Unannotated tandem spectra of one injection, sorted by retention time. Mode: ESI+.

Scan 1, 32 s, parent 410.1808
120.083,5 125.072,10 166.088,3 181.100,100 182.104,9 245.099,43 246.102,3

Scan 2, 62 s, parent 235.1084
86.097,4 91.055,10 93.069,5 110.074,5 116.072,3 120.081,95 144.080,7 156.076,4 162.089,8 187.090,4 189.104,10 190.122,7 207.113,41 235.110,100

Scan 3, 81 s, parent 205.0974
85.039,11 114.043,20 115.055,8 118.066,7 120.080,100 121.084,13 131.048,14 132.080,28 146.056,10 160.051,7 177.108,10 178.061,12 188.069,32 205.094,54

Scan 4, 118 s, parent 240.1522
84.044,29 86.096,100 87.100,9 110.071,47 111.078,8 113.070,14 116.069,26 161.067,9 166.073,9 177.065,10 178.131,11 197.129,22 211.042,8 225.127,16

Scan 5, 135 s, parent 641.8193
110.071,19 166.061,14 217.118,44 235.118,21 266.123,13 269.106,44 314.170,100 315.173,15 363.176,11 397.164,22 485.239,21 485.738,10 533.765,15 641.819,63

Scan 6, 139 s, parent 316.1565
84.042,10 86.094,12 104.051,18 112.084,16 129.097,13 130.047,8 183.119,17 188.090,16 200.145,24 213.082,11 229.148,35 255.102,8 272.128,100 273.127,11

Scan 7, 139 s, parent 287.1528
112.084,14 113.067,8 116.067,100 117.070,6 120.077,14 127.083,13 142.093,33 155.077,7 157.104,4 169.103,12 186.130,21 197.098,7 214.124,62 215.128,7

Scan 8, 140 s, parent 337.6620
84.040,6 120.074,5 130.044,18 136.069,10 143.110,75 144.114,4 147.069,17 171.103,17 227.091,11 233.116,19 244.116,100 245.120,9 261.110,12 268.153,5

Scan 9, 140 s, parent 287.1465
86.091,5 112.080,11 116.064,100 117.069,5 120.075,18 127.079,9 142.090,38 155.074,8 157.099,4 169.100,14 186.127,15 197.094,5 214.119,65 215.122,5

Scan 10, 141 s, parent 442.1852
84.038,68 86.090,59 102.047,35 110.063,84 116.062,82 129.093,37 140.060,25 185.079,25 203.088,100 217.066,35 231.080,30 245.059,51 253.111,24 425.709,21

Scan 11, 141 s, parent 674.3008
130.040,8 136.066,5 143.108,8 147.065,22 227.086,6 233.111,19 244.111,100 245.112,13 261.105,7 268.147,5 431.196,5 504.208,69 505.209,21 674.298,21

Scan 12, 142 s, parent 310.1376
84.073,12 104.043,74 105.045,3 106.038,3 120.069,10 129.090,9 130.073,6 147.098,14 199.097,3 217.113,15 226.133,9 244.142,100 245.123,14 286.138,8

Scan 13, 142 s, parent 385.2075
86.088,9 127.074,15 155.066,14 169.117,4 215.119,100 216.121,7 268.140,6 272.134,34 273.138,4 385.208,11

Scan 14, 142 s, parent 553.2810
86.088,3 120.069,6 130.037,7 136.062,7 147.062,16 169.117,4 183.132,12 211.124,14 227.081,4 244.106,100 245.091,35 310.183,7 343.165,6 553.281,72

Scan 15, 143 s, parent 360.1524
86.086,3 104.040,18 181.075,3 201.082,13 229.074,12 229.128,100 230.131,10 360.152,32

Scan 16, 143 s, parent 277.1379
84.035,40 86.086,100 87.088,10 98.048,9 130.033,49 136.059,14 147.058,21 169.113,18 183.127,25 197.104,22 211.120,92 212.121,16 227.075,27 244.099,57

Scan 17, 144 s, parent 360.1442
86.084,5 104.038,21 200.111,5 201.077,11 229.068,11 229.122,100 230.126,8 360.145,32

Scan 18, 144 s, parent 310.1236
84.067,12 86.083,16 104.038,69 110.056,9 116.053,11 120.064,21 129.082,16 130.068,10 136.057,10 147.091,15 201.097,8 244.132,100 245.094,12 245.134,19

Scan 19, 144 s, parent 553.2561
86.084,11 120.064,20 130.031,10 136.057,21 147.056,18 183.124,13 211.114,12 227.072,7 244.095,100 245.079,80 283.103,9 310.168,6 343.150,7 553.256,62

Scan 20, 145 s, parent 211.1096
86.082,12 87.085,1 98.044,5 114.073,3 127.064,1 138.105,6 153.041,2 154.048,13 155.055,1 155.129,4 166.098,1 183.119,12 184.121,1 211.110,100

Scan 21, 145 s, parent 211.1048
86.080,17 87.083,1 98.041,8 114.070,4 127.061,1 138.102,7 153.037,2 154.044,14 155.049,2 155.125,4 183.115,11 194.080,1 209.087,1 211.105,100

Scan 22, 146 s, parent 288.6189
83.043,4 86.078,22 110.048,100 111.050,6 116.046,71 117.049,5 138.037,4 178.097,25 206.086,3 223.109,35 224.112,4 251.097,36 252.099,6

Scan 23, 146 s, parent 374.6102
86.078,13 102.033,10 104.031,11 116.045,10 120.056,11 147.082,13 167.047,62 185.054,38 215.040,11 217.087,19 233.046,42 244.115,100 245.081,11 245.102,11

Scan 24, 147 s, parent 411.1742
86.078,8 116.046,12 139.094,21 153.070,22 167.083,12 169.098,19 181.058,7 195.072,34 197.088,31 215.094,100 216.098,10 298.114,53 299.117,7 411.175,27

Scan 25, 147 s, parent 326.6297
84.024,8 86.076,36 130.020,15 147.043,24 169.094,24 185.122,45 186.125,5 191.103,4 197.083,16 213.110,19 227.050,18 244.073,100 245.076,10 310.141,13

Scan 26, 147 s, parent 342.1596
86.076,14 183.107,13 211.096,13 229.102,100 230.104,10 342.159,22

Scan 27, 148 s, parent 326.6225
84.023,8 86.074,34 130.017,15 147.039,24 169.090,23 185.118,43 191.098,4 197.078,15 211.091,5 213.106,17 227.046,15 244.067,100 245.070,9 310.134,13

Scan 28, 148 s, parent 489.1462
86.074,16 116.040,25 136.041,64 183.103,29 211.091,72 212.094,10 233.069,29 261.057,30 263.072,47 279.063,43 374.113,53 375.116,11 376.091,38 489.146,100

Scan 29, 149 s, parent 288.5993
83.037,3 86.072,29 110.041,100 111.043,6 116.038,87 117.041,4 138.028,4 161.064,4 178.085,22 183.099,3 223.094,47 224.096,5 251.081,58 252.084,7

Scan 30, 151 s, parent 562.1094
104.019,13 130.044,7 175.052,7 185.033,9 203.038,8 229.081,100 230.083,13 316.031,12 334.035,3 360.080,14 361.081,4 562.112,4

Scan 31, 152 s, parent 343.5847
112.048,25 120.039,16 127.043,21 142.049,31 155.029,15 156.041,17 157.054,11 169.050,38 186.071,25 197.037,16 214.056,55 229.076,100 230.079,10 311.077,13

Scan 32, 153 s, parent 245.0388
98.024,3 103.015,2 120.037,32 126.033,2 131.002,3 148.021,2 153.009,5 154.017,41 155.019,3 170.033,2 172.049,7 217.053,10 218.061,2 245.039,100

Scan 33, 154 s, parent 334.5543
86.063,56 110.028,13 120.035,9 125.022,10 141.047,15 156.040,17 167.017,18 183.077,8 184.037,22 195.001,9 201.045,100 212.020,48 229.032,11 229.066,53

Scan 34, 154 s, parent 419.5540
120.031,8 127.035,8 155.018,24 183.074,15 213.000,14 217.045,22 230.019,100 231.022,10 245.028,12 252.030,11 337.085,36 338.087,7 365.068,32 399.039,13

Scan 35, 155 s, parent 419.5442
86.059,7 120.028,7 127.032,9 155.014,24 183.070,12 212.994,12 217.039,20 230.014,100 231.017,8 245.022,13 252.026,11 337.077,35 365.060,32 399.028,13

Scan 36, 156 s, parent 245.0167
98.015,13 103.008,2 120.026,56 121.028,5 125.013,2 137.007,2 152.996,5 154.003,42 155.007,3 172.033,7 217.035,9 245.016,100

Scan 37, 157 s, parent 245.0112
98.012,8 120.024,51 121.024,6 130.985,2 152.993,3 153.999,30 155.003,2 172.029,3 217.030,8 245.011,100

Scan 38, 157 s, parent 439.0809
86.055,50 116.015,25 155.007,8 183.061,53 211.043,100 212.047,12 213.056,7 229.045,39 324.072,51 325.077,8 326.051,67 327.053,10 342.074,9 439.081,73

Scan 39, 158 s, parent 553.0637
86.054,5 155.042,4 200.041,12 228.023,5 229.042,30 230.045,3 263.010,9 325.029,5 326.048,100 327.050,19 360.016,24

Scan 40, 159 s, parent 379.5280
84.005,28 102.006,42 118.030,100 120.024,36 143.051,58 169.018,18 171.032,56 199.014,29 217.031,97 226.995,64 229.011,34 245.013,82 268.039,64 344.020,80

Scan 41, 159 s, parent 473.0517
120.023,7 217.031,16 229.046,100 230.049,12 245.012,12 376.045,8 473.053,9

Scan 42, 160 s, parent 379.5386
84.006,22 102.009,42 118.033,100 120.027,35 143.054,58 171.036,37 199.018,30 217.036,82 227.002,49 229.016,31 245.020,75 268.046,50 326.026,20 344.027,70

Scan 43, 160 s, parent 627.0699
120.027,7 127.030,14 155.012,23 183.066,5 217.037,15 229.052,49 230.054,6 245.018,10 286.048,14 383.058,100 384.061,20 399.023,6 530.061,7 627.070,87

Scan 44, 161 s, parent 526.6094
86.063,7 120.034,6 127.036,24 155.021,23 169.067,3 229.065,100 230.068,8 302.031,8 376.075,8 399.046,3 442.091,5 526.609,3

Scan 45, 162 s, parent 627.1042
120.034,8 127.037,14 155.020,22 183.079,6 217.048,15 229.065,41 230.023,6 230.068,6 245.029,6 286.065,16 383.079,59 384.081,12 530.088,4 627.104,100

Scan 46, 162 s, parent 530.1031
86.064,6 120.036,8 127.040,24 155.025,21 169.073,3 229.071,100 230.074,15 274.052,4 302.040,8 376.086,6 399.057,3 442.106,4 530.105,15

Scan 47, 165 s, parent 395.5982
86.072,56 120.047,44 127.050,19 136.037,100 155.036,28 217.036,19 217.073,52 229.089,97 233.063,25 239.064,18 245.058,45 261.050,42 302.065,18 383.117,18

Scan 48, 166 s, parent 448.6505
84.022,29 86.074,26 101.045,25 116.041,100 120.050,38 126.023,10 171.105,66 195.064,12 199.094,25 217.079,23 227.045,24 229.096,9 245.065,15 342.094,35

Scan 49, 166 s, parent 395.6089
86.075,58 116.041,45 120.051,36 136.040,84 155.041,21 217.078,36 229.095,100 233.070,21 245.067,20 261.056,37 267.101,22 302.074,24 318.062,19 383.132,24

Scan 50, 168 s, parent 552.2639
86.078,16 183.112,23 211.101,30 212.104,4 215.095,5 229.109,100 230.069,7 230.111,11 324.163,31 325.165,6 326.142,4 342.168,16 439.202,9 552.263,84

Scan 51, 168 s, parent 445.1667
120.059,12 127.065,13 136.052,100 155.055,18 217.096,22 229.114,57 235.102,56 236.105,9 245.085,23 263.093,15 286.125,14 383.163,59 384.166,11 399.133,31

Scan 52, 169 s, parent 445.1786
86.083,13 116.053,14 127.068,18 136.056,100 155.058,20 217.101,24 229.120,62 235.109,56 245.093,31 263.099,15 286.135,18 383.171,59 384.176,15 399.143,28

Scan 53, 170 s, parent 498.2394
84.034,37 86.086,64 101.057,31 116.056,100 120.066,66 136.060,20 171.129,59 199.120,53 217.105,33 227.076,18 229.127,26 245.100,33 342.141,17 455.209,23

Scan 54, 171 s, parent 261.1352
86.088,20 103.044,3 105.059,5 114.080,6 120.069,88 121.074,4 188.126,12 189.128,3 216.117,10 233.144,26 234.146,3 261.135,100

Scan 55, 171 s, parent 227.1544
86.088,47 114.082,10 123.070,8 138.095,5 154.110,7 154.135,6 158.070,5 180.121,8 182.106,6 182.139,23 193.033,8 199.167,15 200.165,9 227.154,100

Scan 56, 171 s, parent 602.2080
86.088,20 116.059,55 120.069,19 167.066,29 217.114,98 218.118,13 229.130,23 245.105,57 263.117,21 340.101,65 360.159,100 361.162,23 459.164,40 487.154,30

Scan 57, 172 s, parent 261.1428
86.091,33 87.093,3 91.050,3 103.046,2 113.024,3 120.072,82 121.075,6 188.131,17 216.124,11 217.132,3 233.150,25 234.152,4 261.143,100

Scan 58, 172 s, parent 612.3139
86.090,24 120.072,43 171.137,52 174.054,87 199.131,76 217.119,24 227.088,33 245.100,64 259.138,24 287.131,69 298.193,27 342.157,28 344.160,100 583.284,33

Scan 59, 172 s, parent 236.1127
103.051,5 120.072,100 121.077,15 166.075,91 167.082,6 190.117,3 191.118,3

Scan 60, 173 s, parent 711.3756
86.093,20 120.076,15 171.105,14 197.120,14 199.099,36 227.094,26 229.109,12 298.164,29 344.168,100 345.171,18 397.228,18 428.196,24 496.292,28 583.300,19

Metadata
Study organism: Homo sapiens
Mass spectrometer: maXis
This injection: material: culture supernatant; strain: Bifidobacterium breve HPH0326; method: C18 reverse phase, positive ESI, maXis Impact HD; extract: SPE, 100% methanol elution; setting: anaerobic; medium: tryptic soy broth
Project: HMP cultures full set
Keywords: bacteria, cultures, gut
